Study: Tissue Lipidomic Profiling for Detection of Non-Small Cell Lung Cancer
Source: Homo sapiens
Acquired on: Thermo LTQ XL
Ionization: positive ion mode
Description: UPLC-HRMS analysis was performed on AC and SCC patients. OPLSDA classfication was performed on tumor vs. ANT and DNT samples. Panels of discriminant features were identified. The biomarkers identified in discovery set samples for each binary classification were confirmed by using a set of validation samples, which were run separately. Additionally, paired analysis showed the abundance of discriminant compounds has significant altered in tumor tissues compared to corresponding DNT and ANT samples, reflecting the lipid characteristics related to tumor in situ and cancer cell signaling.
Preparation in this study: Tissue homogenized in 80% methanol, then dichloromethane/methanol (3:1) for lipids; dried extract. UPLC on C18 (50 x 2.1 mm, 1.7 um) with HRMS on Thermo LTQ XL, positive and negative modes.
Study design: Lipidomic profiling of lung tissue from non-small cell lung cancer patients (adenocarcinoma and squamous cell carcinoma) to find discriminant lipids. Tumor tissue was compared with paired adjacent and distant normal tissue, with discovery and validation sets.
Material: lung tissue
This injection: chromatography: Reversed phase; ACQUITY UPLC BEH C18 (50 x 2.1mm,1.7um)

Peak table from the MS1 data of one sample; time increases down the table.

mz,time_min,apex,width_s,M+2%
248.1490,0.46,6.4e6,17,-
176.1279,0.46,5.7e6,21,-
751.3951,0.46,3.5e6,5,-
825.3376,0.46,3.0e6,7,-
258.1099,0.46,2.0e6,23,-
803.3557,0.46,2.0e6,5,-
202.1436,0.46,2.0e6,19,-
145.0495,0.46,1.9e6,17,-
432.2799,0.46,7.7e5,8,-
116.0690,0.46,7.6e5,13,-
446.1459,0.48,7.8e6,10,-
243.1832,0.48,6.3e6,5,-
287.9386,0.48,3.8e6,7,-
150.0137,0.48,3.8e6,10,-
226.0447,0.48,3.7e6,10,-
232.8965,0.48,3.5e6,7,-
409.1830,0.48,3.1e6,10,-
136.0756,0.48,3.0e6,19,-
219.0827,0.48,2.8e6,13,-
136.0481,0.48,2.7e6,7,-
114.8929,0.48,2.7e6,10,-
271.9648,0.48,2.3e6,10,-
120.1021,0.48,2.0e6,21,-
178.1338,0.48,2.0e6,12,-
301.1734,0.48,1.9e6,7,-
332.9559,0.48,1.9e6,7,-
234.8937,0.48,1.7e6,7,-
230.0956,0.48,1.6e6,19,-
585.2875,0.48,1.5e6,15,-
376.9762,0.48,1.4e6,10,-
289.9358,0.48,1.4e6,7,-
105.1044,0.48,1.4e6,13,-
187.9579,0.48,1.3e6,7,-
243.9183,0.48,1.3e6,7,-
150.1043,0.48,1.2e6,11,-
629.3141,0.48,1.2e6,7,-
213.1232,0.48,1.0e6,7,-
100.5442,0.48,7.1e5,12,-
307.0436,0.52,7.4e6,10,-
214.0061,0.52,6.4e6,10,-
181.0095,0.52,5.9e6,10,-
164.0292,0.52,5.7e6,10,-
166.1225,0.52,5.6e6,12,-
229.9800,0.52,5.4e6,10,-
152.0566,0.52,5.1e6,15,-
162.0500,0.52,5.0e6,10,-
273.1209,0.52,4.9e6,10,-
148.0038,0.52,4.1e6,12,-
242.0786,0.52,3.9e6,12,-
462.1197,0.52,3.9e6,10,-
174.0386,0.52,3.8e6,7,-
196.9834,0.52,3.4e6,10,-
194.0221,0.52,2.9e6,10,-
453.2093,0.52,2.8e6,12,-
304.2116,0.52,2.6e6,13,-
192.9985,0.52,2.6e6,10,-
165.9876,0.52,2.5e6,10,-
158.9640,0.52,2.5e6,10,-
365.1568,0.52,2.4e6,12,-
190.0124,0.52,2.4e6,8,-
245.9539,0.52,2.4e6,12,-
242.9253,0.52,2.3e6,10,-
570.3057,0.52,2.3e6,10,-
134.0188,0.52,2.3e6,10,-
167.0314,0.52,2.2e6,10,-
246.1698,0.52,2.1e6,12,-
170.0325,0.52,2.1e6,12,-
248.8703,0.52,2.1e6,10,-
209.9960,0.52,2.1e6,10,-
283.1627,0.52,2.0e6,8,-
396.1570,0.52,1.9e6,10,-
207.1491,0.52,1.9e6,14,-
541.2618,0.52,1.9e6,12,-
253.0557,0.52,1.8e6,10,-
199.9905,0.52,1.8e6,10,-
216.0145,0.52,1.6e6,12,-
178.9456,0.52,1.4e6,10,-
215.9646,0.52,1.4e6,12,-
354.9948,0.52,1.3e6,7,-
311.9057,0.52,1.2e6,7,-
339.0209,0.52,1.2e6,7,-
194.1152,0.52,1.1e6,9,-
192.0145,0.52,1.1e6,8,-
163.9777,0.52,1.1e6,12,-
190.9119,0.52,1.0e6,7,-
120.0034,0.52,1.0e6,7,-
104.0710,0.52,7.4e5,11,-
260.1855,0.55,7.4e6,15,-
150.9767,0.55,6.8e6,10,-
226.0239,0.55,6.5e6,12,-
218.2113,0.55,6.4e6,13,-
200.0682,0.55,5.3e6,12,-
192.0395,0.55,4.8e6,12,-
160.0344,0.55,4.4e6,10,-
270.9775,0.55,3.5e6,8,-
209.0919,0.55,3.4e6,14,-
166.9506,0.55,3.3e6,8,-
207.9981,0.55,3.3e6,12,-
286.9513,0.55,3.1e6,8,-
182.0577,0.55,3.0e6,13,-
169.0582,0.55,2.9e6,12,-
180.0032,0.55,2.6e6,12,-
242.0188,0.55,2.3e6,7,-
200.0406,0.55,2.3e6,14,-
262.2374,0.55,2.0e6,14,-
415.1126,0.55,2.0e6,8,-
321.1308,0.55,2.0e6,12,-
285.0998,0.55,2.0e6,14,-
297.1959,0.55,1.9e6,13,-
332.2430,0.55,1.9e6,11,-
178.0086,0.55,1.7e6,13,-
176.0084,0.55,1.6e6,10,-
344.1855,0.55,1.6e6,10,-
222.9880,0.55,1.6e6,10,-
102.0554,0.55,1.5e6,15,-
178.0239,0.55,1.4e6,8,-
306.0808,0.55,1.3e6,7,-
193.9826,0.55,1.2e6,10,-
194.9195,0.55,1.1e6,10,-
269.1263,0.55,1.1e6,14,-
223.9720,0.55,1.0e6,8,-
129.1023,0.55,1.0e6,25,-
322.0546,0.55,1.0e6,7,-
220.0667,0.55,9.9e5,7,-
174.9378,0.55,8.9e5,10,-
138.0428,0.55,8.8e5,12,-
188.1281,0.55,8.5e5,13,-
310.1760,0.55,8.1e5,12,-
182.0811,0.59,6.1e6,16,-
197.1007,0.59,4.0e6,15,-
191.0765,0.59,3.8e6,13,-
188.0705,0.59,3.5e6,13,-
133.0317,0.59,3.4e6,13,-
250.1775,0.59,3.4e6,14,-
378.9836,0.59,2.6e6,12,-
235.0566,0.59,2.4e6,14,-
178.0586,0.59,2.3e6,19,-
488.3342,0.59,2.2e6,10,-
229.1544,0.59,2.0e6,13,-
399.1392,0.59,2.0e6,8,-
266.1518,0.59,1.9e6,11,-
133.0608,0.59,1.7e6,15,-
207.0505,0.59,1.7e6,14,-
192.0654,0.59,1.7e6,14,-
186.1488,0.59,1.7e6,20,-
247.1440,0.59,1.6e6,15,-
457.3603,0.59,1.6e6,10,-
213.0747,0.59,1.5e6,19,-
192.1229,0.59,1.5e6,25,-
146.0599,0.59,1.3e6,23,-
532.3607,0.59,1.2e6,9,-
228.0369,0.59,9.3e5,10,-
184.1331,0.59,8.7e5,10,-
134.0270,0.59,7.8e5,10,-
144.1018,0.62,6.9e6,29,-
518.3108,0.62,6.6e6,9,-
404.2064,0.62,6.2e6,12,-
546.3056,0.62,4.9e6,10,-
120.0657,0.62,4.6e6,17,-
465.0266,0.62,4.1e6,12,-
114.0664,0.62,4.0e6,17,-
217.1657,0.62,3.1e6,14,-
467.0237,0.62,2.9e6,10,-
222.0291,0.62,2.2e6,18,-
854.3420,0.62,2.2e6,12,-
476.2641,0.62,2.1e6,12,-
504.2587,0.62,2.0e6,10,-
134.0447,0.62,2.0e6,16,-
472.3606,0.62,2.0e6,10,-
334.2350,0.62,1.9e6,16,-
267.1226,0.62,1.6e6,10,-
551.2749,0.62,1.5e6,8,-
116.0531,0.62,1.4e6,16,-
158.1175,0.62,1.3e6,26,-
172.1331,0.62,1.2e6,33,-
501.3863,0.62,1.2e6,9,-
205.0971,0.62,1.1e6,10,-
428.3343,0.66,7.4e6,12,-
388.9855,0.66,6.2e6,12,-
488.3004,0.66,5.2e6,10,-
135.0804,0.66,4.3e6,12,-
206.0551,0.66,3.9e6,20,-
530.2748,0.66,3.7e6,12,-
316.2479,0.66,3.2e6,12,-
228.1957,0.66,3.1e6,21,-
532.2901,0.66,2.9e6,12,-
342.2635,0.66,2.7e6,12,-
521.3083,0.66,2.1e6,7,-
839.3377,0.66,2.0e6,8,-
208.0824,0.66,1.5e6,7,-
427.0707,0.66,1.4e6,12,-
851.3971,0.66,1.2e6,8,-
164.1166,0.66,1.1e6,19,-
186.1124,0.66,9.5e5,18,-
203.1391,0.66,9.0e5,25,-
161.1283,0.66,6.5e5,24,-
406.3523,0.67,7.6e6,12,-
867.3707,0.67,7.3e6,10,-
281.1382,0.67,6.4e6,14,-
444.3081,0.67,5.1e6,12,-
134.0634,0.67,5.0e6,14,-
286.3101,0.67,4.3e6,12,-
429.4201,0.67,3.8e6,12,-
386.2896,0.67,2.7e6,14,-
336.2505,0.67,2.5e6,14,-
477.2822,0.67,2.4e6,10,-
450.3787,0.67,2.4e6,10,-
412.3054,0.67,2.3e6,10,-
609.3603,0.67,2.3e6,5,-
397.2004,0.67,2.0e6,10,-
388.9677,0.67,1.9e6,16,-
565.3346,0.67,1.9e6,10,-
644.4511,0.67,1.9e6,5,-
500.3788,0.67,1.8e6,8,-
444.0972,0.67,1.8e6,12,-
295.1174,0.67,1.7e6,10,-
360.2741,0.67,1.6e6,14,-
433.2560,0.67,1.5e6,7,-
373.2557,0.67,1.4e6,5,-
591.0861,0.67,1.4e6,7,-
170.0923,0.67,1.2e6,29,-
121.0650,0.67,1.2e6,14,-
105.0702,0.67,1.2e6,6,-
118.0653,0.67,1.0e6,43,-
405.1907,0.67,9.4e5,16,-
390.9657,0.67,9.2e5,12,-
292.2251,0.67,8.4e5,12,-
368.2792,0.69,7.4e6,12,-
329.2295,0.69,6.8e6,12,-
394.2950,0.69,6.4e6,12,-
287.2438,0.69,5.1e6,20,-
388.3054,0.69,4.5e6,12,-
327.0076,0.69,4.1e6,10,-
290.2686,0.69,4.0e6,16,-
352.2245,0.69,3.8e6,12,-
350.2090,0.69,3.1e6,14,-
332.1984,0.69,3.0e6,12,-
316.2844,0.69,2.5e6,13,-
358.2948,0.69,2.4e6,15,-
389.2295,0.69,2.2e6,8,-
474.2843,0.69,2.1e6,10,-
244.2634,0.69,1.7e6,12,-
128.0706,0.69,1.6e6,75,-
306.2134,0.69,1.6e6,21,-
583.2544,0.69,1.3e6,14,-
354.2405,0.69,1.3e6,7,-
236.0794,0.69,1.2e6,14,-
356.2787,0.69,1.1e6,8,-
110.0715,0.69,1.0e6,24,-
675.4480,0.69,9.8e5,12,-
130.0863,0.71,7.4e6,27,-
285.2033,0.71,5.6e6,10,-
324.2742,0.71,5.5e6,11,-
294.2425,0.71,5.3e6,12,-
473.2649,0.71,2.9e6,13,-
186.2215,0.71,2.8e6,12,-
256.2632,0.71,2.7e6,15,-
456.3524,0.71,1.9e6,12,-
368.3004,0.71,1.9e6,8,-
384.2879,0.71,1.7e6,8,-
329.0055,0.71,1.6e6,13,-
445.4153,0.71,1.6e6,10,-
561.3397,0.71,1.4e6,7,-
438.3209,0.71,1.4e6,13,-
314.2686,0.71,1.3e6,18,-
148.1161,0.71,1.3e6,20,-
270.2426,0.71,1.3e6,17,-
428.3138,0.71,1.3e6,8,-
325.2371,0.71,1.1e6,10,-
500.3004,0.71,1.1e6,6,-
446.2538,0.71,1.1e6,8,-
158.1539,0.71,9.3e5,7,-
184.0775,0.71,6.9e5,15,-
390.3575,0.74,6.1e6,10,-
189.1344,0.74,4.8e6,20,-
621.3025,0.74,4.8e6,11,-
505.3133,0.74,3.4e6,9,-
126.1026,0.74,3.4e6,20,-
368.3134,0.74,3.2e6,10,-
464.3367,0.74,2.9e6,9,-
643.2849,0.74,2.6e6,9,-
316.2245,0.74,2.0e6,10,-
540.4107,0.74,2.0e6,8,-
420.3102,0.74,1.8e6,10,-
546.3747,0.74,1.5e6,20,-
385.2732,0.74,1.3e6,10,-
593.3655,0.74,1.3e6,8,-
142.0263,0.74,1.2e6,27,-
369.3475,0.74,9.8e5,10,-
489.3390,0.74,9.6e5,14,-
440.3578,0.78,6.0e6,12,-
149.0232,0.78,5.9e6,12,-
361.2732,0.78,5.3e6,13,-
401.3733,0.78,4.8e6,10,-
465.3446,0.78,4.4e6,13,-
279.2316,0.78,4.1e6,13,-
461.2872,0.78,3.9e6,9,-
472.3417,0.78,3.8e6,10,-
440.3368,0.78,3.4e6,12,-
919.5379,0.78,3.3e6,8,-
417.2610,0.78,3.2e6,10,-
528.4103,0.78,3.0e6,11,-
258.2789,0.78,3.0e6,12,-
171.1490,0.78,2.9e6,25,-
603.2923,0.78,2.9e6,11,-
942.6348,0.78,2.9e6,10,-
502.3471,0.78,2.8e6,10,-
401.2863,0.78,2.5e6,20,-
549.3393,0.78,2.4e6,8,-
446.3265,0.78,2.3e6,12,-
314.3414,0.78,2.3e6,11,-
261.2210,0.78,2.2e6,14,-
598.4519,0.78,2.1e6,12,-
572.4360,0.78,2.0e6,10,-
189.1596,0.78,1.9e6,31,-
656.4935,0.78,1.9e6,11,-
170.0660,0.78,1.7e6,23,-
490.3523,0.78,1.7e6,12,-
205.0858,0.78,1.7e6,8,-
445.3123,0.78,1.6e6,16,-
616.4623,0.78,1.5e6,9,-
473.2504,0.78,1.2e6,31,-
620.4353,0.78,1.2e6,10,-
500.2756,0.78,1.0e6,15,-
209.0807,0.78,9.1e5,8,-
260.1965,0.78,7.5e5,14,-
337.2733,0.81,7.2e6,12,-
352.3053,0.81,6.7e6,12,-
875.5119,0.81,6.5e6,8,-
396.3313,0.81,5.4e6,12,-
316.3207,0.81,5.3e6,14,-
484.3841,0.81,5.1e6,12,-
898.6085,0.81,5.1e6,12,-
509.2871,0.81,4.7e6,10,-
373.2347,0.81,4.0e6,10,-
268.2632,0.81,3.9e6,12,-
286.2736,0.81,3.7e6,12,-
357.2607,0.81,3.7e6,12,-
458.3214,0.81,3.5e6,10,-
279.1589,0.81,3.3e6,11,-
334.2947,0.81,3.3e6,15,-
466.3520,0.81,2.9e6,10,-
151.0351,0.81,2.7e6,17,-
390.3367,0.81,2.3e6,10,-
532.3836,0.81,1.8e6,8,-
480.8362,0.81,1.8e6,10,-
986.6599,0.81,1.8e6,10,-
576.4098,0.81,1.4e6,8,-
524.8622,0.81,1.3e6,8,-
444.3317,0.81,1.2e6,10,-
260.1715,0.81,1.2e6,27,-
379.3052,0.81,1.1e6,12,-
392.3145,0.81,1.1e6,12,-
354.3111,0.81,9.0e5,10,-
368.4247,0.85,6.9e6,13,-
335.2787,0.85,5.1e6,12,-
386.3259,0.85,3.7e6,13,-
582.2946,0.85,3.5e6,10,-
190.1258,0.85,3.5e6,10,-
566.3212,0.85,3.2e6,10,-
364.2607,0.85,3.0e6,10,-
422.3032,0.85,3.0e6,23,-
354.3362,0.85,2.8e6,13,-
683.4332,0.85,2.8e6,8,-
516.3058,0.85,2.4e6,12,-
288.1987,0.85,1.9e6,8,-
727.4598,0.85,1.9e6,12,-
491.2762,0.85,1.7e6,10,-
366.3362,0.85,1.6e6,9,-
714.5355,0.85,1.3e6,10,-
772.5766,0.85,1.3e6,8,-
558.2949,0.88,7.6e6,9,-
542.3214,0.88,7.5e6,9,-
313.2345,0.88,7.1e6,10,-
572.3343,0.88,3.5e6,9,-
348.2872,0.88,3.2e6,11,-
263.2366,0.88,3.1e6,15,-
639.4071,0.88,3.0e6,12,-
374.3164,0.88,2.8e6,17,-
524.2745,0.88,2.6e6,8,-
339.3002,0.88,2.5e6,7,-
492.3678,0.88,2.1e6,9,-
362.2450,0.88,2.0e6,12,-
336.3103,0.88,1.9e6,9,-
266.2839,0.88,1.8e6,14,-
151.0964,0.88,1.5e6,14,-
542.4260,0.88,1.5e6,9,-
411.3754,0.88,1.4e6,9,-
281.2950,0.88,1.3e6,7,-
540.2489,0.88,1.2e6,10,-
530.2875,0.91,7.9e6,10,-
507.3287,0.91,5.9e6,12,-
252.2683,0.91,5.2e6,14,-
324.2892,0.91,5.0e6,16,-
595.5403,0.91,5.0e6,9,-
551.3550,0.91,4.9e6,12,-
418.3885,0.91,3.7e6,10,-
595.3808,0.91,3.7e6,12,-
573.3028,0.91,2.8e6,10,-
570.3552,0.91,2.8e6,18,-
